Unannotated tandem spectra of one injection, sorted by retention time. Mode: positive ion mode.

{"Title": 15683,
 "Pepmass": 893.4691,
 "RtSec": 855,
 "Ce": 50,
 "moz": [773.4468],
 "i": [100]}

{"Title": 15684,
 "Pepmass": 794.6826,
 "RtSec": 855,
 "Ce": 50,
 "moz": [92.0844,110.0712,208.8942,349.0633],
 "i": [80,100,91,82]}

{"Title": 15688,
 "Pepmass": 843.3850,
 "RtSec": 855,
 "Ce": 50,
 "moz": [811.7002],
 "i": [100]}

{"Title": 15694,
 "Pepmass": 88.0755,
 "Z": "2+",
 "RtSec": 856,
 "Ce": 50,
 "moz": [43.0179,55.8849,57.1345,64.2859,70.0652,71.7175,88.0756,94.4189],
 "i": [23,10,11,9,54,10,100,9]}

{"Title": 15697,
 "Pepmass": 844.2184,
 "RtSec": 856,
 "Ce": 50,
 "moz": [431.4604,473.0076,507.9922],
 "i": [100,91,89]}

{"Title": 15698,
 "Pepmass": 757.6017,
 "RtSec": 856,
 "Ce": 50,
 "moz": [904.7574,1491.2736,2152.0044],
 "i": [98,90,100]}

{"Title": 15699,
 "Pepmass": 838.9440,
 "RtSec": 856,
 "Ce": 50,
 "moz": [89.1843,105.1041,110.0716,118.5112,120.0809],
 "i": [53,44,100,46,63]}

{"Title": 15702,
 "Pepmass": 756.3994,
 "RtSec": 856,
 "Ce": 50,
 "moz": [80.9898,84.0806,110.0714,129.1015,294.2895,306.9941,645.5776],
 "i": [36,60,100,43,34,38,36]}

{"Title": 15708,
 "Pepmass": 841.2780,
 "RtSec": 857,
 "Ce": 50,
 "moz": [553.3107,654.3533,655.3612,656.3632,749.4414,767.4383,768.4506,772.4316,794.4542,820.4839],
 "i": [42,100,38,43,32,82,38,56,27,37]}

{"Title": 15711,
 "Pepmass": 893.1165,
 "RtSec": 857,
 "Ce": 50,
 "moz": [488.5568],
 "i": [100]}

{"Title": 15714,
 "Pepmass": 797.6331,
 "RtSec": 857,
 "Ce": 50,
 "moz": [523.2916,530.2743,767.4421],
 "i": [60,59,100]}

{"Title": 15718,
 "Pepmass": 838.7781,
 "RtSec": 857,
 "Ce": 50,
 "moz": [99.6164,108.8596,110.0715,123.7267,228.4206,232.6386],
 "i": [51,50,100,55,78,57]}

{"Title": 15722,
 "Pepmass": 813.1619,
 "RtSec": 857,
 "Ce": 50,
 "moz": [86.0962,95.0387,98.9275,110.0712,335.8569,469.5313,511.5904],
 "i": [51,28,26,100,29,28,32]}

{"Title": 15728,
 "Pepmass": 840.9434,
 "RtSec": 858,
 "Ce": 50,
 "moz": [553.3115,637.3320,654.3582,655.3650,749.4628,767.4481,772.4204,772.9186,820.4946,838.0107],
 "i": [31,32,73,30,30,100,31,51,31,32]}

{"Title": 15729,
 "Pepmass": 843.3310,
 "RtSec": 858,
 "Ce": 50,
 "moz": [614.6497,701.0302],
 "i": [100,85]}

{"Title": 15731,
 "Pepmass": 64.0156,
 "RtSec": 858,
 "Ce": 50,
 "moz": [42.9512,46.6958],
 "i": [100,85]}

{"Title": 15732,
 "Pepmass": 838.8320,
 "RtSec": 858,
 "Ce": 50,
 "moz": [110.0714,173.1061,225.8271,691.0170],
 "i": [100,52,45,49]}

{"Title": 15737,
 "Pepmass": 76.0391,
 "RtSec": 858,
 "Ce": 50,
 "moz": [40.0247,41.4227,48.2046,51.1191,55.6394,66.8270,68.0631,73.3603,73.5536,76.0394],
 "i": [81,89,88,92,86,83,85,84,87,100]}

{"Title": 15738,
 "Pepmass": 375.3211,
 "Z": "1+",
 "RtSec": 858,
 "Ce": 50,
 "moz": [71.8172,81.2507,96.2617,212.1838,214.9089,281.2802],
 "i": [91,89,100,94,98,98]}

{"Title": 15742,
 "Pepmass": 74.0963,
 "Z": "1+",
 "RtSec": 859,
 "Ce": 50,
 "moz": [46.0651,74.0964],
 "i": [10,100]}

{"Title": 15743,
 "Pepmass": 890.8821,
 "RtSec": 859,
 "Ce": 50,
 "moz": [441.1935,467.1898,553.3105,654.3545,749.4420,767.4428,768.4471,772.4221,820.4709,866.5063],
 "i": [30,43,40,100,30,94,42,30,28,32]}

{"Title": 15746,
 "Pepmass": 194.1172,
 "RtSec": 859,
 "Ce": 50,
 "moz": [58.0650,107.0493,135.0441,194.1172],
 "i": [19,29,100,75]}

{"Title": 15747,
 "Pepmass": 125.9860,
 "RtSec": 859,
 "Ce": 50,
 "moz": [42.9407,84.9596,108.0449],
 "i": [64,100,91]}

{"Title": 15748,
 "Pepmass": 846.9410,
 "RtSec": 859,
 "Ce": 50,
 "moz": [532.8517],
 "i": [100]}

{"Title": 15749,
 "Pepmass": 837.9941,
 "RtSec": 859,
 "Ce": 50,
 "moz": [99.0623,114.0433,136.9340,188.7730],
 "i": [96,97,93,100]}

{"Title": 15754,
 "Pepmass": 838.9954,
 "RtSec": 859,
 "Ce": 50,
 "moz": [110.0715,129.1021,186.0910,540.1989],
 "i": [100,48,42,38]}

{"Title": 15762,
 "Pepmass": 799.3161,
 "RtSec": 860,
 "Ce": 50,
 "moz": [574.3170],
 "i": [100]}

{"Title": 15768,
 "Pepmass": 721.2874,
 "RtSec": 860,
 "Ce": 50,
 "moz": [466.3264],
 "i": [100]}

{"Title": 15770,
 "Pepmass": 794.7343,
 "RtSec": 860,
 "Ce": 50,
 "moz": [84.0803,88.1098,253.7726,328.3547,372.2971,428.8629,445.5363],
 "i": [75,70,65,75,65,100,72]}

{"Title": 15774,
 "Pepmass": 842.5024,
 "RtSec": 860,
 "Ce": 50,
 "moz": [842.6274,860.4708,1044.2341,2140.4561,2395.5417],
 "i": [83,77,100,79,88]}

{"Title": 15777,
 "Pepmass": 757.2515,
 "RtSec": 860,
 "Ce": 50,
 "moz": [400.2015,546.2537,555.5784,654.3533],
 "i": [59,63,61,100]}

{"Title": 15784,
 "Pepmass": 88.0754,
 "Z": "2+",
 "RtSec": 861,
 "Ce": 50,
 "moz": [43.0178,53.3988,53.4034,70.0651,88.0755,107.4831],
 "i": [17,8,7,46,100,7]}

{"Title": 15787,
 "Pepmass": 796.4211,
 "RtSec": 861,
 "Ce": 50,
 "moz": [441.1873,462.2311],
 "i": [100,83]}

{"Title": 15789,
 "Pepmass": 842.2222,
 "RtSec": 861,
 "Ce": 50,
 "moz": [431.9962,512.0801,578.3234,589.1227,767.4480],
 "i": [72,65,71,62,100]}

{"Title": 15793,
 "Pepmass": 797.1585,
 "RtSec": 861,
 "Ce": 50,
 "moz": [467.1854,538.2289,553.3093,654.3602,656.3705,670.3753,767.4344,768.4358,772.4284,791.4138],
 "i": [62,74,63,100,51,49,82,51,75,40]}

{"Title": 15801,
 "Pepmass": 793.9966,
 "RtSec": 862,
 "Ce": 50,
 "moz": [91.8323,170.6396,211.9766,216.5523,228.4305],
 "i": [57,56,56,62,100]}

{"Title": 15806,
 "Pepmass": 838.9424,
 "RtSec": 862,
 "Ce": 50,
 "moz": [110.0712,120.0810,135.1290,206.8066,643.3930],
 "i": [100,49,42,39,44]}

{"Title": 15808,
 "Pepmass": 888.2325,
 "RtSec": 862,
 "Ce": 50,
 "moz": [107.9962,110.0714,120.0802,129.1026,286.7486,312.6714,533.8284],
 "i": [40,100,68,38,43,39,41]}

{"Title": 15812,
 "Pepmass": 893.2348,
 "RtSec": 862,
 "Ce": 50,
 "moz": [453.2587,654.3567,767.4504],
 "i": [57,100,80]}

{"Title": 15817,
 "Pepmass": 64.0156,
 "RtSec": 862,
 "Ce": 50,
 "moz": [57.9314,61.0822],
 "i": [91,100]}

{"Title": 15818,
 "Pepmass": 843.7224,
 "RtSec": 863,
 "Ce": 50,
 "moz": [463.8248,831.4615],
 "i": [87,100]}

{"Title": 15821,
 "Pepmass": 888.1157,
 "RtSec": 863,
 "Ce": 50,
 "moz": [94.1266,110.0711,120.0811,129.1022,222.0478,557.2639,631.9134,671.0031],
 "i": [54,100,57,59,53,50,47,51]}

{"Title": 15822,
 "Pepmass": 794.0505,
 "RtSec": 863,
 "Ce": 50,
 "moz": [154.4586,239.5842,343.3069],
 "i": [83,81,100]}

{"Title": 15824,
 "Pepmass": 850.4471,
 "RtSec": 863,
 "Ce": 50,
 "moz": [465.8349,484.5093],
 "i": [94,100]}

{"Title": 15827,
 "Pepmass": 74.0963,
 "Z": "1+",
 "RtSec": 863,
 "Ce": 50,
 "moz": [46.0651,74.0964],
 "i": [11,100]}

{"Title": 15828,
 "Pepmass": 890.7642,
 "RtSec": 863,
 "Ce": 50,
 "moz": [467.1873,553.3113,654.3575,655.3677,726.3852,767.4366,768.4452,813.4255,820.4796,866.5110],
 "i": [34,58,95,37,34,100,42,36,38,43]}

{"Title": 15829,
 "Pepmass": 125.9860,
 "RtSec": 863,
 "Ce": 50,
 "moz": [84.9597,95.9058,108.0447],
 "i": [48,35,100]}

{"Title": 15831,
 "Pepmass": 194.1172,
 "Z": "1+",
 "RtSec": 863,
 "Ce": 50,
 "moz": [58.0652,107.0492,135.0441,165.8062,194.1176],
 "i": [32,28,100,11,64]}

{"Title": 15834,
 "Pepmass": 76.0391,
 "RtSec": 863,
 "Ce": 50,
 "moz": [42.8316,76.0393],
 "i": [52,100]}

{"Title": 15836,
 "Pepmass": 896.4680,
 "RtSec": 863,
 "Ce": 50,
 "moz": [653.2187,654.3431,655.3625,767.4503,768.4374],
 "i": [84,74,93,100,85]}

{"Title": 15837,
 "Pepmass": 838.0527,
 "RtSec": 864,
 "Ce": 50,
 "moz": [110.0710,120.0803,202.9806,548.1426,668.3502,696.1093,821.9969],
 "i": [100,67,53,56,52,77,61]}

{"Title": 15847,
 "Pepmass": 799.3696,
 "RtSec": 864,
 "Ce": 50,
 "moz": [1424.9131,1817.1405,4392.7983],
 "i": [90,93,100]}

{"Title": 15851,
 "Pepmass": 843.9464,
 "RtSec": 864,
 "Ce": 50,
 "moz": [654.3693,676.5047,827.4269],
 "i": [100,63,78]}

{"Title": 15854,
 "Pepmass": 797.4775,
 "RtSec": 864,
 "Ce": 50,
 "moz": [417.2085,553.3105,654.3589,655.3672,656.3671,767.4385],
 "i": [37,53,100,35,52,70]}

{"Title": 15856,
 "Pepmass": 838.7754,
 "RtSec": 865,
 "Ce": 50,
 "moz": [94.6847,96.6389,110.0715,120.0810,231.4368,283.4259,375.9749],
 "i": [37,42,100,54,46,47,44]}

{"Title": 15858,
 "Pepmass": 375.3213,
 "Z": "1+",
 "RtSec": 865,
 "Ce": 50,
 "moz": [181.4401,197.3982,228.4308,273.8053,325.9203],
 "i": [67,67,100,75,70]}

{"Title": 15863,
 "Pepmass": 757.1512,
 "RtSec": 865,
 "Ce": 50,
 "moz": [654.3627],
 "i": [100]}

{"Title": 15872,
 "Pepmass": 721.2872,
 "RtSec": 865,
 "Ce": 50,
 "moz": [1054.6022,1457.4194],
 "i": [100,100]}

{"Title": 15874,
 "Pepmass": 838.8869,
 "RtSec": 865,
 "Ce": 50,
 "moz": [93.9930,110.0714,120.0809,396.0081,645.0699],
 "i": [50,100,72,38,48]}

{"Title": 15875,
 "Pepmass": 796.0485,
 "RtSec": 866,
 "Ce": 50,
 "moz": [554.2767],
 "i": [100]}

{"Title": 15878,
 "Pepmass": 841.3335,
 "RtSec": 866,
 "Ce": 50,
 "moz": [467.1878,637.3323,654.3577,655.3618,728.9060,749.4379,767.4387,768.4451,772.4253,831.4687],
 "i": [35,28,100,36,26,24,84,26,41,26]}

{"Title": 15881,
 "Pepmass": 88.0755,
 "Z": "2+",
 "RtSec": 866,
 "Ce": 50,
 "moz": [41.9319,43.0179,57.0079,70.0650,75.0694,76.3648,79.4436,88.0757,132.5106,134.8345],
 "i": [7,17,7,41,8,8,8,100,9,7]}

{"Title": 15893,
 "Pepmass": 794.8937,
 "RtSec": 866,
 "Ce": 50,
 "moz": [83.9978,214.8568,340.0950],
 "i": [84,100,96]}

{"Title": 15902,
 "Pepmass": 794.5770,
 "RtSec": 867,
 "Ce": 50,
 "moz": [698.0900,712.3210],
 "i": [98,100]}

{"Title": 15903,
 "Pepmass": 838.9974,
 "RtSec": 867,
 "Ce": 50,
 "moz": [101.9010,110.0715,129.1031,135.8521,166.0600,213.1299,294.2080,313.7027,379.3170],
 "i": [31,100,31,33,27,34,33,33,34]}

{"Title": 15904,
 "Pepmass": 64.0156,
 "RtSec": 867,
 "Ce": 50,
 "moz": [45.6704,52.7940],
 "i": [97,100]}

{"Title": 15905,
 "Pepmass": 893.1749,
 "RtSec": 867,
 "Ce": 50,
 "moz": [654.3512,835.9382],
 "i": [81,100]}

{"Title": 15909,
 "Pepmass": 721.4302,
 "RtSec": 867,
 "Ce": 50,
 "moz": [718.2485],
 "i": [100]}

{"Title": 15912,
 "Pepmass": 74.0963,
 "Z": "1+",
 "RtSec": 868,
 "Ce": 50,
 "moz": [46.0651,74.0964],
 "i": [11,100]}

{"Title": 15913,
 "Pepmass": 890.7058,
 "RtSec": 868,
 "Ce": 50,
 "moz": [467.1903,553.3080,654.3604,655.3589,749.4440,767.4460,768.4545,772.9269,820.4752,866.5027],
 "i": [41,63,84,40,38,100,39,40,40,58]}

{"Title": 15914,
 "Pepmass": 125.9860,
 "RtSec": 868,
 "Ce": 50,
 "moz": [62.0682,84.9599,108.0445],
 "i": [46,85,100]}

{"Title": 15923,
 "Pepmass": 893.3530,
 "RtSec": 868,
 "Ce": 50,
 "moz": [772.9179],
 "i": [100]}

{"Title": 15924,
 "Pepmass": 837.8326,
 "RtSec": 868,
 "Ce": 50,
 "moz": [98.2040,110.0714,176.9505,244.7992],
 "i": [67,100,67,69]}

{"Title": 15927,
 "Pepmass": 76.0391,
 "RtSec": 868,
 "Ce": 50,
 "moz": [42.6029,45.6944],
 "i": [100,90]}

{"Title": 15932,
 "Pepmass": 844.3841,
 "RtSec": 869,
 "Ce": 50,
 "moz": [842.9525,845.0080,955.7861,3094.3169,3626.5588],
 "i": [76,95,85,92,100]}

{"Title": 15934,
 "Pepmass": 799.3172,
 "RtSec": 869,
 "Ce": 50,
 "moz": [789.1115,791.4246],
 "i": [95,100]}

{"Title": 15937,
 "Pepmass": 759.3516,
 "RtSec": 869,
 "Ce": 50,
 "moz": [1195.5269,2270.0251],
 "i": [86,100]}

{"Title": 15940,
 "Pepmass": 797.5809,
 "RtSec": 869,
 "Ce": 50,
 "moz": [400.1636,476.2640,513.2534,523.8660,553.3113,654.3605,748.0670,767.4432,768.4376],
 "i": [59,63,42,40,78,50,46,100,52]}

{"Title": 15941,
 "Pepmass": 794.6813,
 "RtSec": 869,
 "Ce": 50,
 "moz": [507.3340,545.1830],
 "i": [98,100]}

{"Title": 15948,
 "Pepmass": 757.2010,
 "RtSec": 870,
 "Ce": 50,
 "moz": [553.3091,654.3566,663.3589],
 "i": [71,100,69]}

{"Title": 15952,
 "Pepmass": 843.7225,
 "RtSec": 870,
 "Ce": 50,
 "moz": [441.1956,654.3356],
 "i": [84,100]}

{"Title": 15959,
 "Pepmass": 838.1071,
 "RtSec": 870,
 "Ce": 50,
 "moz": [110.0711,120.0807,223.9000,451.1983,621.2530],
 "i": [100,73,78,75,75]}

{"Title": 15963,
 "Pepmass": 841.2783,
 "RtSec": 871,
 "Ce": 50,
 "moz": [467.1872,553.3113,654.3573,655.3624,749.4416,767.4421,768.4475,772.4207,773.4352,804.4243],
 "i": [39,51,100,48,28,98,46,28,31,33]}

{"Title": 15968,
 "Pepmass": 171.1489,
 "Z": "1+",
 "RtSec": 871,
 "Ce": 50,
 "moz": [45.9661,46.0651,55.0544,62.0645,72.0447,89.0711,136.0793,171.1507],
 "i": [35,97,51,28,93,100,37,59]}

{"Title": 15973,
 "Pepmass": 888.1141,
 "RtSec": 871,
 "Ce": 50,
 "moz": [96.8970,110.0712,110.8863,770.6181],
 "i": [43,100,39,43]}

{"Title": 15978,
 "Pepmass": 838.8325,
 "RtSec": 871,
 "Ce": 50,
 "moz": [94.3418,104.8449,110.0714,130.1921,136.0755,324.7196],
 "i": [33,36,100,37,41,42]}

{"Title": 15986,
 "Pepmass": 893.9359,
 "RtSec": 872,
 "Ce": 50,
 "moz": [762.4631,844.2621],
 "i": [82,100]}

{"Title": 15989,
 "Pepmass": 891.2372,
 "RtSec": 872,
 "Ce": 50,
 "moz": [412.2201,467.1913,553.3090,637.3323,654.3588,655.3619,693.3887,767.4489,768.4432,820.4791],
 "i": [28,28,33,26,100,45,31,82,34,30]}

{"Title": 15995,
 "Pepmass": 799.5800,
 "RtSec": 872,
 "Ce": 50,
 "moz": [447.1993,549.6750,557.8515,654.3631],
 "i": [90,100,94,97]}

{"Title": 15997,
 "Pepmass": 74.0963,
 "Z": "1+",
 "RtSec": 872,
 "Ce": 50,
 "moz": [46.0651,74.0964],
 "i": [11,100]}

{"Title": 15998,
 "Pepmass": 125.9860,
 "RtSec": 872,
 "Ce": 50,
 "moz": [41.5057,54.0924,84.9599,101.4869,108.0442],
 "i": [36,34,61,38,100]}

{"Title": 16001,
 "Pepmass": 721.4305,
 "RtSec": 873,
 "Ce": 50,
 "moz": [484.2822,595.4926,679.7311],
 "i": [100,84,80]}

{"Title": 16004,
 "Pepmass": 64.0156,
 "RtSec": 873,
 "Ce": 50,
 "moz": [42.3624,48.0653],
 "i": [100,100]}

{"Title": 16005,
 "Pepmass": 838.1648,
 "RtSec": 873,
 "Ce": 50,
 "moz": [110.0714,125.1394,195.0246,221.9022,285.1472,598.5013],
 "i": [100,74,82,85,64,69]}

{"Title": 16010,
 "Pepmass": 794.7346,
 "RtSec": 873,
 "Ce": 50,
 "moz": [94.2278,97.5412,116.4840,127.3699,175.4365,179.6962,228.4252,289.5016,451.5185],
 "i": [54,63,61,55,54,66,100,51,60]}

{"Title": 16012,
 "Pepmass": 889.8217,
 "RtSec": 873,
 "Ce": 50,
 "moz": [525.7921],
 "i": [100]}

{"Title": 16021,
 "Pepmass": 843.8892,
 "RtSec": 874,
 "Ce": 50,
 "moz": [1054.6035,1208.4904,2803.3503],
 "i": [100,81,92]}

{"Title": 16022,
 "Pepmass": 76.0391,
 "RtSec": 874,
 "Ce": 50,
 "moz": [43.7857,48.9524,51.4410,52.4884,59.7350,60.5125,61.4468,63.7407,67.5986,76.0396],
 "i": [100,88,94,89,96,90,93,88,92,95]}

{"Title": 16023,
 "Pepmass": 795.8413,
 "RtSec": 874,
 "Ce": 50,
 "moz": [84.0809,109.9736,110.0714,120.0808,141.9633,193.8746,248.8320,383.7220,591.8260,726.1584],
 "i": [100,54,77,52,49,57,55,52,60,56]}

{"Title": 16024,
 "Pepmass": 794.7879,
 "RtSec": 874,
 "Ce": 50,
 "moz": [600.6719,779.5885],
 "i": [94,100]}

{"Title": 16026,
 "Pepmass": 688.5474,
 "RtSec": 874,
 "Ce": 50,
 "moz": [84.0809,86.0965,110.0716,172.0728,182.7952,369.2072,683.0371],
 "i": [73,33,100,29,28,30,32]}

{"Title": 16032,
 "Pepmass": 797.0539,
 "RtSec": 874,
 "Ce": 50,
 "moz": [400.1649,553.3085,637.3365,654.3562,749.4388,767.4493,768.4484,772.4310,773.4241,794.6934],
 "i": [52,83,42,93,44,100,48,53,50,50]}

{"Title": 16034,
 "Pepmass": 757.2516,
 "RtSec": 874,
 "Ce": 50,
 "moz": [449.9457,475.0159,654.3597,657.6480],
 "i": [91,93,100,92]}

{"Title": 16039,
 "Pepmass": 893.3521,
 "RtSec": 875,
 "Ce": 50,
 "moz": [426.0584,483.8448,499.2736,587.3311,767.4450,866.5150],
 "i": [69,83,93,100,100,87]}

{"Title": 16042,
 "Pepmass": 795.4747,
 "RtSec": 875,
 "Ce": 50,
 "moz": [110.0712,140.2494,164.5046,228.4327],
 "i": [100,51,54,73]}

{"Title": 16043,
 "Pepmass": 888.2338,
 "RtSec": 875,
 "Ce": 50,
 "moz": [110.0715,111.9604,129.1025,139.8828,507.7708],
 "i": [100,31,59,34,33]}

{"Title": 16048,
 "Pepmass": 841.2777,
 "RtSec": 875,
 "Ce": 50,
 "moz": [467.1879,553.3052,654.3587,655.3613,693.3818,767.4386,768.4502,772.4264,775.4220,820.4817],
 "i": [29,53,90,39,30,100,29,45,28,29]}

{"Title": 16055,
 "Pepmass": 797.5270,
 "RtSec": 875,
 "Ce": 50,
 "moz": [467.1862,538.2220,546.2612,553.3060,599.3502,653.3353,654.3585,767.4432,772.4294,773.4304],
 "i": [43,57,43,81,35,40,91,100,38,50]}

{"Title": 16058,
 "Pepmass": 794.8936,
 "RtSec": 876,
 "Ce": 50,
 "moz": [92.3047,110.0711,118.8602,414.9347],
 "i": [98,95,92,100]}

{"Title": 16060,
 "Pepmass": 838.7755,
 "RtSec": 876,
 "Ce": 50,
 "moz": [110.0712,205.9383,546.0167,553.0612],
 "i": [100,44,53,52]}

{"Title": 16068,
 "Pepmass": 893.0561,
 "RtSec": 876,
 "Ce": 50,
 "moz": [553.3179,673.8268,789.8774],
 "i": [96,100,81]}

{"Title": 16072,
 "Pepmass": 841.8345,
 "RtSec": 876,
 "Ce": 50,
 "moz": [497.2148,524.2543,538.2269,553.3101,654.3622,655.3689,749.4501,767.4500,778.4213,820.4846],
 "i": [51,50,55,70,99,89,63,100,44,56]}

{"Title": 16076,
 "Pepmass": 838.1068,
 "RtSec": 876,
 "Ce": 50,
 "moz": [194.2214,461.5254,620.5906,731.3046],
 "i": [78,100,80,74]}

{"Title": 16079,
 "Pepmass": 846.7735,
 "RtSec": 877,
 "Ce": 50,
 "moz": [578.9958],
 "i": [100]}

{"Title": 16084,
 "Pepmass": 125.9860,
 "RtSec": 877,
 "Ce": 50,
 "moz": [43.4693,47.7798,69.7443,76.8290,84.9597,108.0445],
 "i": [32,33,31,34,55,100]}

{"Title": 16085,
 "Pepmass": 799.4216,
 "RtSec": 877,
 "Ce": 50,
 "moz": [581.7050,597.5864,654.3510,674.3859],
 "i": [87,88,100,84]}

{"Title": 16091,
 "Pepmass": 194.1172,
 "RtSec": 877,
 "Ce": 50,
 "moz": [58.0652,107.0492,135.0441,194.1174],
 "i": [36,16,100,61]}

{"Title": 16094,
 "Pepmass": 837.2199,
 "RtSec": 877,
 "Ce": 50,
 "moz": [110.0716,129.1024,199.7995,268.8249,315.0951,432.2160,476.9582],
 "i": [100,41,30,36,38,29,35]}

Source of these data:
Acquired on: Thermo Orbitrap Exploris 240
Run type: pooled QC
This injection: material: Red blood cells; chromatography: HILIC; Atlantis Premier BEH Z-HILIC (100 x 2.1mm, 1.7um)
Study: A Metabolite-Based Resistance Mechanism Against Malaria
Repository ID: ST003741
